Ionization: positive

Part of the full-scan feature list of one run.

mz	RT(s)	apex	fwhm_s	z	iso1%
110.000	42	8.0e2	3	-	-
415.879	42	1.2e2	4	-	-
270.950	42	8.2e1	4	-	-
223.988	43	5.1e2	4	-	-
640.885	43	4.4e2	4	-	-
200.973	43	3.8e2	4	-	-
638.885	43	3.4e2	4	-	-
111.009	43	3.3e2	5	-	-
641.879	43	3.3e2	4	-	-
213.916	43	2.8e2	4	-	-
669.838	43	2.8e2	3	-	-
671.839	43	2.7e2	3	-	-
642.879	43	2.3e2	4	-	-
224.992	43	2.0e2	4	-	-
384.928	43	1.9e2	4	-	-
672.834	43	1.9e2	3	-	-
114.989	43	1.6e2	4	-	-
202.972	43	1.5e2	4	-	-
183.966	43	1.5e2	4	-	-
201.976	43	1.4e2	4	-	-
112.969	43	1.2e2	4	-	-
299.902	43	1.2e2	4	-	-
444.829	43	1.0e2	3	-	-
526.904	43	9.6e1	3	-	-
644.864	43	9.2e1	4	-	-
702.795	43	9.1e1	3	-	-
525.907	43	8.7e1	3	-	-
412.922	43	8.2e1	3	-	-
613.875	43	8.0e1	3	-	-
557.859	43	7.6e1	3	-	-
612.893	43	7.6e1	3	-	-
610.891	43	7.5e1	3	-	-
182.963	43	4.1e2	4	-	-
112.007	43	3.3e2	4	-	-
254.944	43	3.0e2	4	-	-
140.962	43	3.0e2	5	-	-
382.928	43	2.2e2	4	-	-
413.883	43	2.2e2	4	-	-
225.988	43	2.1e2	4	1	22
670.840	43	2.0e2	4	-	-
151.037	43	1.5e2	5	-	-
268.949	43	1.5e2	3	-	-
184.962	43	1.5e2	3	-	-
410.926	43	1.0e2	4	-	-
214.917	43	9.6e1	4	-	-
527.880	43	9.3e1	4	-	-
644.856	43	9.3e1	4	-	-
524.901	43	8.5e1	3	-	-
701.790	43	7.9e1	4	-	-
383.929	44	1.4e2	4	-	-
128.021	44	1.5e2	5	-	-
255.944	44	9.7e1	4	-	-
320.866	46	9.7e2	2	-	-
442.798	46	2.3e2	3	-	-
526.759	47	2.7e2	3	-	-
610.719	47	8.9e1	3	-	-
712.651	47	8.0e1	2	-	-
632.652	47	3.8e2	2	-	-
634.654	47	2.4e2	3	-	-
548.693	47	2.3e2	2	-	-
124.925	47	2.2e2	3	-	-
806.543	47	1.4e2	2	-	-
868.561	47	1.3e2	2	-	-
190.914	47	1.0e2	3	-	-
290.846	48	3.2e3	3	1	5
206.883	48	1.8e3	3	-	-
122.923	48	1.0e3	4	-	-
542.731	48	8.0e2	3	-	-
458.771	48	7.1e2	3	-	-
208.886	48	5.8e2	3	-	-
460.768	48	3.3e2	3	-	-
274.876	48	2.4e2	3	-	-
294.846	48	1.4e2	2	-	-
374.811	48	1.3e2	2	-	-
786.592	48	1.2e2	3	-	-
546.732	48	1.1e2	3	-	-
208.973	49	1.7e3	2	-	-
112.897	49	4.9e2	2	-	-
114.894	49	2.4e2	2	-	-
175.121	49	3.0e2	2	-	-
185.034	50	5.8e2	2	-	-
204.872	50	2.0e2	2	-	-
340.806	50	1.1e2	2	-	-
105.111	50	1.1e2	2	-	-
104.101	50	6.0e2	3	-	-
174.897	50	1.2e2	3	-	-
130.048	51	4.8e2	5	-	-
102.055	51	1.4e2	3	-	-
148.058	52	5.2e2	3	-	-
147.076	52	4.6e2	4	-	-
104.070	52	1.7e2	3	-	-
215.020	52	1.7e2	4	-	-
219.027	53	2.3e2	4	-	-
455.115	53	1.1e3	3	1	17
138.054	54	2.6e2	2	-	-
293.063	54	9.7e2	2	-	-
294.071	54	1.3e2	2	-	-
148.061	55	3.1e2	5	-	-
203.153	55	1.2e2	2	-	-
427.097	55	8.6e1	2	-	-
276.120	55	6.6e2	3	-	-
116.068	55	4.1e2	3	-	-
490.179	55	3.6e2	4	1	21
489.194	55	3.1e2	5	-	-
161.092	55	1.4e2	3	-	-
543.131	56	1.1e3	3	1	22
348.069	56	1.0e3	3	1	17
325.112	56	5.5e2	3	-	-
335.065	56	4.5e2	2	-	-
343.125	56	3.0e2	2	-	-
127.039	56	2.3e2	3	-	-
277.114	56	2.0e2	3	-	-
145.050	56	1.5e2	3	-	-
706.190	56	1.1e2	3	-	-
667.188	56	1.1e2	2	-	-
163.060	56	1.1e2	3	-	-
514.124	56	8.0e1	3	-	-
503.208	56	2.0e2	4	-	-
1407.437	56	1.7e2	3	-	-
707.212	56	1.5e2	4	-	-
289.094	56	8.8e1	3	-	-
1749.560	56	8.8e1	2	1	98
381.066	57	3.6e3	9	-	-
382.077	57	1.1e3	5	-	-
383.078	57	9.0e2	5	1	18
723.198	57	5.7e2	3	1	31
365.105	57	4.6e2	8	1	17
1065.316	57	2.3e2	4	1	45
381.547	57	1.4e2	3	-	-
738.153	57	1.3e2	4	1	72
475.177	57	1.2e2	4	-	-
484.115	57	1.2e2	3	-	-
133.062	57	8.7e1	10	-	-
460.203	57	3.3e2	3	-	-
118.086	58	2.4e2	4	-	-
859.119	58	1.1e2	3	-	-
797.135	58	9.7e1	6	-	-
185.008	58	8.4e1	2	-	-
1139.245	58	7.8e1	3	-	-
277.032	58	1.9e2	7	-	-
517.006	59	1.6e2	7	-	-
242.990	59	5.5e2	3	1	13
623.062	59	1.6e2	4	-	-
280.948	59	1.0e2	3	-	-
585.110	59	8.6e1	2	-	-
242.994	64	8.9e1	2	-	-
276.121	74	1.4e2	5	-	-
152.058	79	8.7e1	4	-	-
118.086	79	1.8e2	3	-	-
484.116	80	2.6e2	2	1	24
277.032	80	1.3e2	5	-	-
348.069	81	8.0e2	3	1	24
185.010	81	1.5e2	5	1	11
133.034	84	1.0e2	6	-	-
150.059	87	1.7e2	6	-	-
169.014	89	2.7e2	4	1	10
242.990	89	2.6e2	3	-	-
462.979	89	1.1e2	4	-	-
141.019	89	8.0e1	4	-	-
227.018	90	1.7e2	4	-	-
449.974	90	1.3e2	3	-	-
462.984	90	1.2e2	4	1	31
113.024	90	1.0e2	2	-	-
143.035	90	9.2e1	4	-	-
450.983	90	8.3e1	3	-	-
405.989	90	7.6e1	5	-	-
393.983	91	2.3e2	4	-	-
437.977	91	1.9e2	4	-	-
438.982	91	1.6e2	4	-	-
139.003	91	1.5e2	4	1	13
129.019	91	1.4e2	5	-	-
337.090	92	2.4e2	4	2	35
673.179	92	9.7e1	4	-	-
123.045	106	1.5e2	14	-	-
643.170	109	3.1e2	3	1	30
514.130	109	8.9e1	4	1	23
322.084	110	3.8e2	3	2	34
330.060	110	1.8e2	4	-	-
204.136	111	1.8e2	3	-	-
113.035	111	1.0e2	4	-	-
165.054	113	4.3e2	5	1	13
182.079	113	6.1e2	4	-	-
613.162	113	3.0e2	3	1	32
307.079	113	2.9e2	3	2	35
136.076	113	2.4e2	4	1	10
147.046	113	9.9e1	4	-	-
408.002	114	1.2e2	3	-	-
484.117	114	8.7e1	4	-	-
308.086	114	7.8e1	3	-	-
269.163	114	7.6e1	5	-	-
101.023	114	1.5e2	5	-	-
348.071	118	3.1e2	3	-	-
132.101	118	3.9e2	4	-	-
136.061	119	4.1e2	3	-	-
270.108	119	8.8e1	3	-	-
269.110	120	5.1e2	5	-	-
133.107	123	7.6e1	4	1	9
132.098	123	5.6e2	3	-	-
152.058	123	2.3e2	4	1	9
284.101	123	1.5e2	3	-	-
346.115	127	1.1e2	3	-	-
229.156	130	8.9e1	5	-	-
568.140	132	1.2e2	4	1	20
335.135	136	8.9e1	3	-	-
538.130	138	1.3e2	3	1	22
305.122	146	1.1e2	4	1	20
247.130	148	8.1e1	3	-	-
120.075	153	7.0e2	2	-	-
167.091	153	1.9e2	3	-	-
121.084	153	1.6e2	4	-	-
131.050	153	7.6e1	3	-	-
368.099	157	8.6e1	3	-	-
384.116	158	2.8e2	3	1	19
369.999	159	7.9e1	4	-	-
220.118	162	4.2e2	3	1	12
242.101	162	9.0e1	3	-	-
219.135	164	2.1e2	4	-	-
203.140	171	1.4e2	3	-	-
233.150	172	1.2e2	3	-	-
363.166	175	8.7e1	3	-	-
474.174	175	4.8e2	3	-	-
319.138	176	1.9e2	3	-	-
298.098	182	1.5e2	3	-	-
501.125	183	2.3e2	3	-	-
231.171	186	8.3e1	4	-	-
229.159	186	1.1e2	9	1	12
448.194	188	6.7e2	3	-	-
188.066	192	8.2e2	4	-	-
205.097	192	4.3e2	3	-	-
189.074	192	1.8e2	4	-	-
593.200	193	1.3e2	3	-	-
307.169	193	1.5e2	3	1	22
483.047	193	8.8e1	3	-	-
411.094	194	9.1e1	3	-	-
561.241	196	2.8e2	3	1	38
359.227	198	9.1e1	3	-	-
231.171	201	2.5e2	3	1	15
757.228	201	7.8e1	4	-	-
787.238	208	8.8e1	3	-	-
611.160	211	1.4e2	3	-	-
347.133	214	1.6e2	3	-	-
438.193	214	1.1e2	3	-	-
581.142	216	5.4e3	3	-	-
582.155	216	2.2e3	4	1	24
1161.304	216	1.9e2	3	1	61
603.135	216	1.6e2	3	-	-
563.141	216	1.3e2	4	1	29
613.142	216	1.1e2	3	-	-
583.157	217	6.1e2	5	1	28
580.146	217	1.4e2	4	-	-
1214.220	217	8.1e1	3	-	-
293.118	221	8.5e1	4	-	-
401.160	223	9.2e1	4	-	-
408.179	226	8.7e1	3	-	-
595.164	227	3.6e2	4	1	31
265.155	227	1.0e2	3	-	-
581.142	228	5.6e3	7	-	-
563.138	228	1.3e2	7	-	-
727.209	230	1.4e2	3	1	32
582.155	231	2.3e3	3	1	29
634.063	231	9.9e1	4	-	-
245.187	232	1.9e2	3	-	-
1161.294	232	1.9e2	3	1	62
580.142	232	1.5e2	7	-	-
613.142	232	1.4e2	5	-	-
1145.310	232	1.5e2	3	-	-
422.163	232	1.0e2	3	-	-
566.158	233	2.5e3	3	1	21
547.148	233	2.1e2	3	1	34
587.142	233	1.3e2	2	1	35
233.086	234	1.0e2	3	-	-
612.169	235	3.8e3	3	1	32
449.109	235	2.9e2	3	1	25
1221.323	235	1.8e2	2	-	-
1274.237	235	1.6e2	3	1	79
664.075	236	2.0e2	4	-	-
610.156	236	1.9e2	3	-	-
665.086	236	1.9e2	4	1	31
643.154	236	1.7e2	3	1	31
609.146	236	1.2e2	4	-	-
515.142	237	1.6e2	3	-	-
757.221	238	1.3e2	3	1	40
422.156	238	1.1e2	2	-	-
595.169	240	4.0e2	3	1	28
581.153	240	1.7e2	4	-	-
337.056	241	1.1e2	4	-	-
442.127	241	7.6e1	4	-	-
209.154	242	9.9e1	3	-	-
652.809	242	1.8e2	3	-	-
357.116	242	9.4e1	2	-	-
565.147	244	5.1e3	3	-	-
566.158	244	2.1e3	3	1	27
245.187	244	2.2e2	4	1	20
587.139	244	1.7e2	4	1	26
547.146	244	1.6e2	3	-	-
956.133	244	9.4e1	3	-	-
957.148	244	9.0e1	3	-	-
727.212	245	2.2e2	4	1	36
1406.198	245	8.6e1	2	-	-
340.072	245	9.2e2	4	-	-
730.050	245	2.9e2	3	1	56
341.083	245	2.3e2	3	-	-
1069.121	245	1.4e2	2	-	-
437.992	245	1.3e2	4	-	-
434.016	245	1.1e2	3	-	-
787.235	246	1.0e2	2	-	-
449.100	247	2.7e3	3	-	-
450.111	247	7.8e2	3	1	27
448.100	247	1.5e2	2	-	-
773.198	249	1.2e2	3	1	40
587.141	249	2.1e2	5	-	-
618.074	249	1.1e2	5	-	-
565.136	250	6.3e3	2	-	-
566.159	250	3.3e3	4	1	29
547.146	250	3.8e2	3	1	29
1151.292	250	1.4e2	4	-	-
1183.241	250	1.4e2	2	-	-
1693.458	250	1.1e2	3	-	-
1182.213	250	1.0e2	4	-	-
592.113	250	8.8e1	4	1	50
619.074	250	7.6e1	3	-	-
563.210	252	8.2e1	3	-	-
236.178	255	6.0e2	2	-	-
237.187	256	8.5e1	5	-	-
595.136	257	7.8e3	2	-	-
1242.240	257	2.3e2	4	1	97
649.087	257	2.0e2	4	-	-
596.172	257	5.2e3	3	1	36
433.114	257	5.8e2	3	1	27
648.082	257	2.5e2	4	-	-
1211.314	257	1.6e2	3	-	-
1784.502	257	7.8e1	3	-	-
617.150	258	2.3e2	5	1	36
480.222	260	9.6e2	3	1	30
741.208	262	1.4e2	3	-	-
757.196	263	7.4e3	3	1	44
179.072	263	1.2e2	3	-	-
395.097	263	9.5e1	3	-	-
565.157	263	3.2e2	4	1	37
811.121	263	9.6e1	2	-	-
771.207	264	7.9e1	3	-	-
787.212	265	4.4e3	4	1	38
626.760	265	1.3e2	2	-	-
1411.383	265	8.1e1	2	1	69
626.184	265	4.1e3	3	1	33
482.238	265	6.0e2	3	1	26
463.123	265	2.4e2	3	-	-
678.090	265	1.9e2	3	-	-
679.101	265	1.5e2	3	1	42
1302.273	265	1.2e2	3	1	98
819.204	265	7.6e1	4	1	41
647.161	266	2.0e2	4	1	36
579.170	266	8.8e1	2	-	-
480.222	268	8.4e2	3	1	29
611.164	269	1.6e2	4	-	-
482.239	270	4.0e2	3	1	30
771.220	270	1.1e2	3	1	49
801.225	270	8.2e1	5	-	-
653.133	271	2.4e2	3	-	-
683.149	271	1.6e3	3	1	29
596.176	271	8.6e1	8	-	-
279.172	272	1.2e2	3	1	13
319.083	272	8.6e1	3	-	-
433.111	273	8.4e2	4	-	-
757.202	275	3.0e2	3	-	-
787.213	276	1.5e2	3	1	41
347.168	277	2.2e2	3	1	17
339.073	278	3.9e2	3	1	21
503.191	279	1.0e3	3	1	29
311.129	279	3.1e2	3	1	26
341.139	279	2.8e2	3	1	24
323.129	279	2.2e2	3	-	-
538.231	279	1.4e2	4	1	37
358.142	279	1.2e2	4	-	-
593.152	279	1.2e2	4	1	33
757.201	280	6.0e2	3	1	40
543.189	280	1.9e2	3	-	-
520.200	280	1.4e2	4	-	-
669.176	280	1.3e2	3	-	-
147.044	281	2.6e2	3	1	15
331.155	282	1.0e2	3	-	-
463.124	283	7.0e2	3	1	28
449.109	284	3.3e2	3	1	24
339.072	285	1.7e2	3	-	-
479.116	285	1.1e2	4	1	31
321.061	286	1.6e2	3	-	-
375.004	290	7.9e1	3	-	-
147.044	290	1.4e2	3	1	15
801.223	291	7.1e3	3	1	38
742.207	291	3.6e3	3	1	29
763.182	291	1.1e2	4	-	-
177.055	291	8.1e1	4	-	-
493.134	292	6.0e2	4	1	28
794.153	292	1.1e2	3	-	-
771.194	292	1.1e4	2	-	-
772.219	292	5.8e3	4	1	32
331.080	292	6.1e2	3	1	24
1541.424	292	1.1e2	4	1	71
795.143	292	8.8e1	4	1	37
793.197	293	1.8e2	5	-	-
